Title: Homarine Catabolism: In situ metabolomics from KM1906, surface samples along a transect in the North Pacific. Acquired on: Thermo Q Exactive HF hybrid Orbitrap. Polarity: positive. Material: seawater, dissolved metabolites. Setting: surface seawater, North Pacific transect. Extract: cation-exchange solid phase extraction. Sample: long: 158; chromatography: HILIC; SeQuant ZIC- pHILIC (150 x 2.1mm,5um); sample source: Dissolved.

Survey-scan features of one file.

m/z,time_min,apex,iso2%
135.067,13.55,1.5e4,-
200.983,13.56,6.2e4,-
202.934,13.58,2.6e4,-
252.046,13.58,1.6e4,-
101.060,13.60,1.8e4,-
422.870,13.61,4.3e4,-
226.937,13.61,2.6e4,-
227.605,13.61,1.7e4,-
358.878,13.61,1.6e4,-
411.057,13.63,1.7e4,-
480.861,13.63,1.6e4,-
210.197,13.63,1.5e4,-
404.859,13.63,1.5e4,-
383.877,13.64,1.5e4,-
244.947,13.66,2.1e4,-
392.961,13.66,2.0e4,-
141.051,13.68,7.0e4,-
136.950,13.68,5.5e4,-
222.965,13.68,4.4e4,-
479.864,13.68,2.7e4,-
218.009,13.68,1.9e4,-
153.077,13.68,1.6e4,-
423.904,13.68,1.5e4,-
112.087,13.69,1.6e4,-
151.097,13.69,1.6e4,-
318.898,13.69,1.5e4,-
474.894,13.74,6.5e4,-
322.910,13.74,6.5e4,-
220.926,13.74,5.7e4,-
502.881,13.74,2.1e4,-
552.872,13.75,2.2e4,-
418.895,13.75,1.6e4,-
145.986,13.75,1.5e4,-
78.956,13.77,4.6e4,-
186.912,13.77,2.0e4,-
298.902,13.77,1.7e4,-
362.929,13.77,1.6e4,-
142.948,13.79,6.7e4,-
398.914,13.82,1.9e4,-
198.185,13.82,1.9e4,-
477.869,13.82,1.6e4,-
174.113,13.82,1.5e4,-
395.920,13.86,2.7e4,-
244.933,13.86,2.4e4,-
304.249,13.86,1.9e4,-
321.914,13.90,2.4e4,-
351.938,13.91,1.7e4,-
82.014,13.94,1.5e4,-
194.988,14.01,3.0e4,-
411.057,14.01,1.8e4,-
390.965,14.02,1.9e4,-
329.018,14.04,2.4e4,-
330.948,14.04,1.7e4,-
112.087,14.04,1.6e4,-
465.986,14.05,2.7e4,-
270.041,14.07,4.1e4,-
364.935,14.07,2.6e4,-
284.921,14.07,1.6e4,-
286.958,14.08,5.9e4,-
318.939,14.08,4.2e4,-
262.939,14.08,3.2e4,-
602.882,14.08,2.8e4,-
414.930,14.08,2.3e4,-
448.959,14.08,1.9e4,-
642.875,14.08,1.8e4,-
308.939,14.10,5.0e4,-
387.939,14.10,4.5e4,-
542.915,14.10,2.9e4,-
348.050,14.10,2.8e4,-
305.990,14.10,2.1e4,-
420.930,14.10,1.9e4,-
440.907,14.10,1.7e4,-
323.001,14.10,1.7e4,-
364.028,14.12,7.3e4,-
309.973,14.12,5.6e4,-
456.883,14.12,2.6e4,-
347.016,14.12,1.5e4,-
362.994,14.13,3.1e4,-
242.908,14.13,2.6e4,-
230.175,14.13,1.6e4,-
321.967,14.15,4.6e4,-
524.905,14.15,3.5e4,-
313.984,14.15,1.9e4,-
248.961,14.15,1.7e4,-
217.950,14.16,2.3e4,-
356.280,14.18,1.5e4,-
391.961,14.23,7.0e4,-
164.930,14.23,5.4e4,-
216.096,14.23,4.7e4,-
230.065,14.23,2.1e4,-
358.943,14.23,1.7e4,-
218.985,14.26,2.0e4,-
296.918,14.26,1.6e4,-
156.949,14.29,7.1e4,-
232.985,14.29,3.1e4,-
196.941,14.29,2.7e4,-
231.951,14.29,1.9e4,-
134.967,14.31,7.0e4,-
77.039,14.31,3.1e4,-
230.917,14.31,1.6e4,-
300.928,14.34,2.5e4,-
276.898,14.34,2.2e4,-
217.007,14.34,2.0e4,-
338.886,14.34,1.8e4,-
420.878,14.35,3.7e4,-
180.895,14.35,3.6e4,-
378.905,14.35,3.2e4,-
270.885,14.35,2.6e4,-
238.889,14.35,2.6e4,-
342.901,14.35,2.1e4,-
520.838,14.35,1.9e4,-
188.128,14.35,1.6e4,-
498.856,14.37,3.4e4,-
205.947,14.37,2.6e4,-
306.852,14.37,2.5e4,-
199.930,14.37,2.0e4,-
112.087,14.37,1.7e4,-
239.923,14.38,6.8e4,-
184.949,14.38,5.0e4,-
224.979,14.38,4.7e4,-
223.945,14.38,3.6e4,-
236.985,14.38,3.0e4,-
404.819,14.38,2.9e4,-
217.941,14.38,2.1e4,-
166.916,14.38,2.1e4,-
341.862,14.38,2.0e4,-
198.896,14.38,2.0e4,-
281.983,14.38,2.0e4,-
222.912,14.38,1.8e4,-
295.973,14.38,1.6e4,-
354.051,14.38,1.6e4,-
360.906,14.38,1.5e4,-
289.926,14.38,1.5e4,-
439.829,14.38,1.5e4,-
340.865,14.40,5.8e4,-
202.997,14.40,3.1e4,-
319.880,14.40,2.8e4,-
520.356,14.40,2.4e4,-
460.815,14.40,2.3e4,-
261.943,14.40,2.0e4,-
198.944,14.40,1.8e4,-
258.968,14.40,1.7e4,-
398.812,14.40,1.6e4,-
318.893,14.40,1.5e4,-
218.975,14.41,6.6e4,-
338.924,14.41,6.1e4,-
297.898,14.41,3.8e4,-
264.884,14.41,3.7e4,-
502.788,14.41,3.3e4,-
176.962,14.41,2.7e4,-
303.915,14.41,2.6e4,-
401.870,14.41,2.4e4,-
384.833,14.41,1.7e4,-
315.908,14.41,1.5e4,-
303.903,14.41,1.5e4,-
240.906,14.43,6.2e4,-
377.882,14.43,5.2e4,-
417.847,14.43,3.6e4,-
144.934,14.43,3.5e4,-
405.914,14.43,2.8e4,-
371.865,14.43,2.7e4,-
322.947,14.43,2.2e4,-
450.904,14.43,2.0e4,-
402.868,14.43,1.6e4,-
72.045,14.43,1.5e4,-
492.876,14.45,4.8e4,-
330.954,14.45,2.1e4,-
606.809,14.45,2.0e4,-
259.929,14.45,1.9e4,-
491.815,14.45,1.8e4,-
375.930,14.45,1.7e4,-
292.942,14.46,5.5e4,-
612.826,14.46,2.1e4,-
727.820,14.46,2.0e4,-
235.951,14.48,7.4e4,-
179.010,14.48,6.4e4,-
366.910,14.48,5.0e4,-
350.944,14.49,1.6e4,-
325.999,14.51,1.9e4,-
560.943,14.51,1.7e4,-
223.977,14.53,6.3e4,-
827.948,14.53,5.2e4,-
716.848,14.53,3.1e4,-
135.024,14.53,3.0e4,-
254.973,14.53,2.9e4,-
365.012,14.53,2.2e4,-
575.978,14.53,2.1e4,-
489.917,14.53,1.7e4,-
241.004,14.53,1.6e4,-
228.105,14.53,1.6e4,-
481.904,14.54,4.8e4,-
822.992,14.54,4.3e4,-
480.006,14.54,2.6e4,-
211.005,14.54,1.8e4,-
719.906,14.54,1.8e4,-
276.053,14.54,1.8e4,-
407.936,14.56,2.9e4,-
598.895,14.56,2.0e4,-
829.945,14.56,2.0e4,-
178.123,14.56,1.5e4,-
